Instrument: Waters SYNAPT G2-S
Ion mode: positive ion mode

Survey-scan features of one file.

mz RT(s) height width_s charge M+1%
185.9279 175 4.9e2 53 - -
255.1217 175 3.8e2 31 - -
253.1052 175 3.1e2 25 - -
173.9298 175 2.8e2 28 - -
210.9283 175 2.0e2 87 - -
252.8947 175 2.0e2 36 - -
251.1257 178 1.3e3 23 - -
219.9289 178 3.6e2 84 - -
285.8812 178 3.6e2 31 - -
243.8850 178 3.4e2 89 - -
125.0602 178 3.2e2 20 - -
209.1150 178 3.0e2 40 - -
260.1854 183 1.3e3 15 - -
201.1107 183 7.7e2 35 - -
102.0132 183 7.3e2 244 - -
138.9639 183 5.0e2 92 - -
137.9639 183 4.3e2 48 - -
205.0841 183 3.1e2 25 - -
257.9791 183 2.6e2 28 - -
158.1189 183 2.6e2 28 - -
197.9095 186 5.2e2 23 - -
217.8604 186 3.6e2 68 - -
237.9316 186 3.1e2 33 - -
149.9269 186 2.7e2 84 - -
121.9588 186 1.9e2 49 - -
375.8517 186 1.8e2 33 - -
179.9173 191 8.4e2 184 - -
331.8851 191 3.0e2 96 - -
265.1401 191 2.6e2 117 - -
141.0716 191 2.6e2 89 - -
159.9672 191 1.7e2 44 - -
132.9535 191 1.3e2 25 - -
227.8838 194 8.2e2 208 - -
149.9068 194 8.2e2 132 - -
243.1198 194 6.6e2 20 - -
347.2042 194 5.2e2 28 - -
223.0953 194 5.2e2 43 - -
272.0346 194 4.8e2 23 - -
166.9584 194 4.3e2 84 - -
219.8982 194 4.0e2 112 - -
173.9301 194 3.7e2 72 - -
239.9575 194 2.7e2 64 - -
158.0029 194 2.6e2 23 - -
243.8983 194 2.5e2 92 - -
182.9624 194 2.2e2 140 - -
226.9523 194 2.1e2 41 - -
245.0785 194 2.0e2 33 - -
109.9598 194 1.5e2 33 - -
169.9137 194 1.5e2 23 - -
217.8837 194 1.4e2 31 - -
162.9377 194 1.4e2 36 - -
291.8583 199 5.6e2 64 - -
647.8318 199 3.3e2 20 - -
258.8868 199 3.0e2 63 - -
295.1525 199 2.3e2 33 - -
112.9771 199 2.3e2 53 - -
650.8330 202 1.0e3 20 - -
780.5879 202 9.0e2 25 - -
222.9598 202 8.1e2 53 - -
189.0885 202 5.0e2 28 - -
140.9933 202 4.0e2 44 - -
192.9207 202 3.2e2 153 - -
118.0654 202 3.2e2 20 - -
273.8877 202 2.8e2 41 - -
227.1265 202 2.3e2 20 - -
189.9365 202 2.0e2 35 - -
107.9509 202 1.5e2 43 - -
135.0442 206 5.7e2 25 - -
252.8990 206 3.3e2 33 - -
114.9624 206 3.0e2 59 - -
263.9054 206 2.9e2 112 - -
310.9329 206 2.0e2 28 - -
145.9301 206 1.8e2 31 - -
334.8233 206 1.5e2 33 - -
130.0656 211 5.0e2 23 - -
287.9219 211 4.9e2 28 - -
221.0613 211 3.8e2 28 - -
184.8853 214 1.1e3 184 - -
133.9121 214 4.0e2 120 - -
215.8882 214 3.1e2 68 - -
230.8868 214 2.5e2 36 - -
317.1935 214 2.5e2 43 - -
287.1449 214 2.2e2 20 - -
193.9507 214 2.1e2 36 - -
221.0783 214 2.1e2 44 - -
402.8053 214 1.8e2 68 - -
323.1454 214 1.4e2 53 - -
223.9069 219 8.5e2 112 1 24
391.2266 219 3.4e2 28 - -
105.9633 219 2.9e2 72 - -
156.9622 219 2.6e2 36 - -
194.9291 219 1.9e2 51 - -
213.1586 222 5.9e2 16 - -
237.9348 222 5.4e2 53 - -
445.8053 222 2.9e2 40 - -
238.9354 222 2.6e2 25 - -
140.9620 222 2.0e2 72 - -
116.9625 222 1.7e2 28 - -
309.8676 222 1.5e2 53 - -
223.0946 227 5.7e2 28 - -
201.8872 227 5.1e2 155 - -
177.9019 227 4.1e2 91 - -
246.8963 227 4.1e2 68 - -
159.9592 227 4.0e2 40 - -
210.9389 227 3.0e2 76 - -
179.9402 227 1.3e2 16 - -
318.8527 227 1.3e2 20 - -
153.9188 227 1.3e2 20 - -
117.9350 230 1.5e3 274 - -
241.8838 230 4.8e2 168 - -
149.0233 230 2.8e2 48 - -
201.0736 230 1.9e2 28 - -
296.9012 230 1.6e2 36 - -
647.8410 234 3.5e2 33 - -
250.9542 234 3.4e2 148 - -
185.8848 234 3.2e2 64 - -
145.9300 234 2.8e2 120 - -
228.8904 234 2.4e2 25 - -
216.9419 234 2.4e2 31 - -
124.9758 234 1.8e2 69 - -
303.8839 234 1.7e2 56 - -
172.9224 234 1.4e2 28 - -
124.0868 234 1.1e2 36 - -
138.9903 239 7.3e2 160 - -
270.9064 239 7.1e2 28 - -
257.1393 239 5.7e2 31 - -
197.9124 239 5.7e2 53 - -
291.8626 239 5.5e2 56 - -
214.9172 239 4.8e2 59 - -
249.1103 239 3.1e2 68 - -
218.8678 239 2.5e2 36 - -
435.2537 239 2.3e2 31 - -
215.9778 239 2.2e2 43 - -
267.1571 239 1.6e2 43 - -
116.9505 239 1.5e2 36 - -
257.1347 242 6.9e2 20 - -
168.9177 242 3.9e2 33 - -
161.0961 242 3.6e2 28 - -
255.0621 242 3.5e2 36 - -
308.8639 242 3.4e2 51 - -
139.9624 242 2.0e2 64 - -
246.8608 242 1.8e2 41 - -
190.9545 242 1.4e2 16 - -
156.8902 247 8.9e2 249 - -
222.9587 247 6.3e2 21 - -
234.8638 247 4.1e2 36 - -
282.2212 247 4.1e2 61 - -
159.9563 247 3.9e2 115 - -
136.9314 247 3.9e2 108 - -
385.8393 247 3.5e2 36 - -
140.9958 247 3.1e2 20 - -
251.9099 247 2.8e2 28 - -
288.8638 247 2.6e2 56 - -
317.8523 247 2.5e2 28 - -
181.9329 250 1.6e3 227 - -
209.9281 250 1.5e3 237 - -
172.9773 250 8.0e2 224 - -
181.0482 250 7.1e2 16 - -
237.9393 250 5.3e2 72 - -
365.1048 250 5.0e2 104 - -
357.8435 250 3.6e2 21 - -
255.8787 250 2.9e2 84 - -
234.9427 250 2.6e2 140 - -
221.1161 250 2.4e2 137 - -
100.9325 250 2.2e2 173 - -
182.9318 250 1.8e2 44 - -
158.9616 255 1.7e3 244 - -
549.1829 255 5.1e2 15 - -
144.9821 255 3.2e2 80 - -
248.9043 255 1.3e2 20 - -
125.9863 258 7.5e2 264 - -
101.9400 258 5.9e2 211 - -
181.0712 258 4.4e2 25 - -
647.6732 258 4.2e2 36 - -
241.8821 258 3.4e2 28 - -
381.0738 258 3.0e2 25 - -
119.0895 258 2.8e2 104 - -
273.8904 258 2.3e2 23 - -
389.8143 258 1.9e2 44 - -
361.1481 258 1.6e2 33 - -
192.9308 262 5.7e2 120 - -
309.1669 262 3.0e2 109 - -
245.1153 262 2.6e2 33 - -
125.9724 262 2.3e2 72 - -
210.1116 262 1.7e2 68 - -
313.1613 267 1.7e3 20 - -
141.9719 267 1.0e3 12 - -
171.1008 267 6.6e2 16 - -
257.1367 267 6.4e2 25 - -
113.9768 267 3.0e2 23 - -
195.0982 267 2.7e2 56 - -
118.0656 267 2.1e2 51 - -
114.0930 267 1.4e2 53 - -
653.8382 267 1.2e2 25 - -
458.8994 270 4.2e2 52 3 54
149.9536 270 2.5e2 43 - -
167.9941 270 1.9e2 31 - -
104.0085 270 1.6e2 33 - -
286.0498 275 6.8e2 21 - -
755.6240 275 4.3e2 77 - -
225.9109 275 2.5e2 52 - -
195.1204 275 2.4e2 36 - -
201.9560 275 2.4e2 48 - -
193.9400 275 2.2e2 72 - -
173.9333 275 2.2e2 44 - -
220.9258 275 2.2e2 68 - -
392.8121 275 1.9e2 25 - -
128.9712 275 1.9e2 51 - -
126.9718 278 1.9e3 273 - -
142.9665 278 1.4e3 221 - -
286.9208 278 1.4e3 268 - -
159.9587 278 4.9e2 77 - -
335.1829 278 4.5e2 16 - -
250.9535 278 3.5e2 76 - -
174.1268 278 3.2e2 79 - -
285.8819 278 3.0e2 64 - -
130.0084 278 2.7e2 155 - -
445.8019 278 2.0e2 69 - -
215.1273 283 2.0e3 35 - -
192.9485 283 1.7e3 153 - -
309.9369 283 1.5e3 260 - -
188.9380 283 6.0e2 56 - -
291.8581 283 4.7e2 68 - -
252.8986 283 3.1e2 28 - -
177.1271 283 3.1e2 151 - -
210.9291 283 2.7e2 72 - -
115.9793 283 2.5e2 72 - -
247.8886 286 4.6e2 23 - -
385.8423 286 3.3e2 80 - -
174.9377 286 3.1e2 68 - -
101.9585 286 2.5e2 48 - -
112.9768 286 1.5e2 28 - -
226.1575 286 1.3e2 49 - -
213.9224 290 8.0e2 92 - -
246.8950 290 6.0e2 89 - -
161.0961 290 5.9e2 35 - -
138.9653 290 4.5e2 48 - -
144.9927 290 3.6e2 44 - -
156.9643 290 3.0e2 76 - -
269.1355 290 2.7e2 33 - -
185.9240 290 2.3e2 31 - -
179.9368 290 1.2e2 28 - -
184.8857 295 1.1e3 100 - -
223.9073 295 7.6e2 140 - -
135.9923 295 6.9e2 232 - -
247.8931 295 5.6e2 84 - -
262.8570 295 4.9e2 160 - -
251.9009 295 4.3e2 155 - -
405.2484 295 4.1e2 23 - -
217.8594 295 3.6e2 87 - -
138.9734 295 2.8e2 31 - -
194.9300 295 2.7e2 48 - -
296.9053 295 2.6e2 171 - -
303.8861 295 2.2e2 36 - -
127.9779 295 2.1e2 28 - -
209.9498 295 1.9e2 28 - -
114.9714 298 1.5e3 240 - -
187.1272 298 3.9e2 68 - -
213.1102 298 3.5e2 72 - -
282.2174 298 3.1e2 36 - -
367.8299 298 3.1e2 63 - -
239.9570 298 3.0e2 44 - -
140.9613 298 2.2e2 49 - -
141.0722 298 1.9e2 35 - -
150.9146 303 7.0e2 84 - -
307.8607 303 6.6e2 216 - -
191.9312 303 6.0e2 115 - -
241.8845 303 4.3e2 61 - -
288.9180 303 3.5e2 71 - -
169.9331 303 3.3e2 77 - -
140.9959 303 3.2e2 59 - -
212.8806 303 2.3e2 40 - -
195.9290 303 2.3e2 48 - -
189.8653 303 1.7e2 43 - -
172.8623 303 1.6e2 20 - -
202.8956 303 1.5e2 33 - -
196.9123 306 9.3e2 203 - -
270.9085 306 8.4e2 92 - -
131.9508 306 7.5e2 180 - -
206.9487 306 4.8e2 31 - -
192.9363 306 3.9e2 48 - -
209.9453 306 3.9e2 23 - -
110.9610 306 3.0e2 61 - -
131.9665 306 2.3e2 48 - -
218.8669 306 2.3e2 64 - -
273.8561 306 2.2e2 52 - -
182.9630 306 2.0e2 36 - -
109.9598 306 1.5e2 20 - -
195.1207 306 1.1e2 31 - -
290.8584 311 1.6e3 265 - -
266.9151 311 6.4e2 99 - -
214.9174 311 5.8e2 56 - -
124.0220 311 4.7e2 23 - -
216.9337 311 3.4e2 43 - -
282.2214 311 2.8e2 36 - -
258.8856 311 2.3e2 68 - -
121.9581 311 2.3e2 64 - -
107.9605 311 2.2e2 48 - -
178.9100 311 1.4e2 52 - -
221.1170 311 1.4e2 31 - -
122.5016 314 1.8e3 15 - -
269.9109 314 1.4e3 249 - -
134.0092 314 1.3e3 15 - -
125.0042 314 7.2e2 12 - -
365.1010 314 4.0e2 31 - -
178.0359 314 3.9e2 20 - -
168.9250 314 2.9e2 28 - -
348.8865 314 2.6e2 33 - -
263.9008 314 2.5e2 44 - -
189.9457 314 2.2e2 69 - -
125.9640 314 2.1e2 31 - -
210.9345 314 2.0e2 31 - -
408.8556 314 1.3e2 20 - -
197.9100 318 5.7e2 56 - -
414.2648 318 5.2e2 23 - -
213.8889 318 4.8e2 71 - -
193.9312 318 3.0e2 48 - -
110.0087 318 2.9e2 143 - -
176.9355 318 2.6e2 36 - -
178.1227 318 2.1e2 52 - -
252.8949 318 2.0e2 36 - -
158.1170 318 2.0e2 64 - -
221.1615 318 1.8e2 44 - -
357.8425 323 3.8e2 43 - -
137.9660 323 3.7e2 28 - -
310.9374 323 3.3e2 140 - -
115.9403 323 1.2e2 16 - -
201.9266 326 3.3e2 28 - -
142.9863 326 2.5e2 20 - -
128.9713 326 2.3e2 44 - -
182.9327 326 2.0e2 49 - -
375.8522 326 2.0e2 28 - -
104.9547 326 1.5e2 28 - -
156.0432 331 5.2e2 92 - -
114.9647 331 4.7e2 48 - -
215.1272 331 3.3e2 20 - -
219.9267 331 3.3e2 43 - -
275.8890 331 3.1e2 92 - -
402.8086 331 2.4e2 87 - -
339.8312 331 2.2e2 56 - -
389.8122 331 1.5e2 40 - -
647.8394 334 8.0e2 31 - -
182.0587 334 3.0e2 87 - -
292.8572 334 2.8e2 31 - -
185.1176 334 2.4e2 48 - -
255.8775 334 2.2e2 35 - -
127.9795 334 2.0e2 56 - -
243.8837 339 3.0e2 71 - -
273.8884 339 3.0e2 44 - -
156.9652 339 2.8e2 25 - -
230.8898 339 2.0e2 31 - -
267.8776 342 2.6e2 28 - -
648.0040 346 1.1e3 15 - -
658.4926 346 1.1e3 25 - -
777.3984 346 1.0e3 15 - -
648.1742 346 9.8e2 12 - -
777.2049 346 5.3e2 15 - -
242.8927 346 4.1e2 33 - -
648.1618 346 3.0e2 20 - -
720.0257 351 1.0e3 23 2 73
720.1963 351 9.6e2 28 3 75
726.0226 351 7.8e2 16 - -
197.9171 351 6.0e2 40 - -
783.5915 351 4.7e2 15 - -
288.9221 351 2.4e2 43 - -
171.1495 354 7.8e2 96 - -
282.2219 354 3.3e2 16 - -
784.1986 359 4.3e2 28 - -
191.1043 367 1.0e3 29 - -
810.9402 371 1.9e3 36 - -
847.7257 371 1.7e3 38 - -
809.2275 371 1.5e3 36 - -
813.3876 374 2.0e3 34 - -
748.0028 374 1.8e3 33 - -
821.6339 374 1.8e3 24 3 159
777.9684 379 1.9e3 33 - -
748.3713 391 1.8e3 24 - -
191.9405 391 1.2e3 49 - -
762.5887 396 1.8e3 53 - -
715.1943 396 1.4e3 29 - -
151.9225 396 1.2e3 37 - -
130.9664 396 1.0e3 45 - -
833.5792 396 9.8e2 45 - -
750.5429 400 1.3e3 53 - -
236.9384 400 1.1e3 49 - -
141.9586 400 9.6e2 61 - -
804.5429 400 9.6e2 29 - -
829.5405 403 1.5e3 24 - -
748.4968 403 1.5e3 29 - -
834.5953 403 1.4e3 38 - -
752.2485 403 1.3e3 20 - -
813.4734 412 1.1e3 37 - -
748.6248 412 1.1e3 36 - -
715.3705 412 9.8e2 24 - -
811.5726 417 1.5e3 29 - -
813.6836 417 9.5e2 29 - -
849.7197 420 1.4e3 41 - -
184.8858 420 9.4e2 95 - -
194.1176 420 7.8e2 95 - -
156.8905 420 6.8e2 41 - -
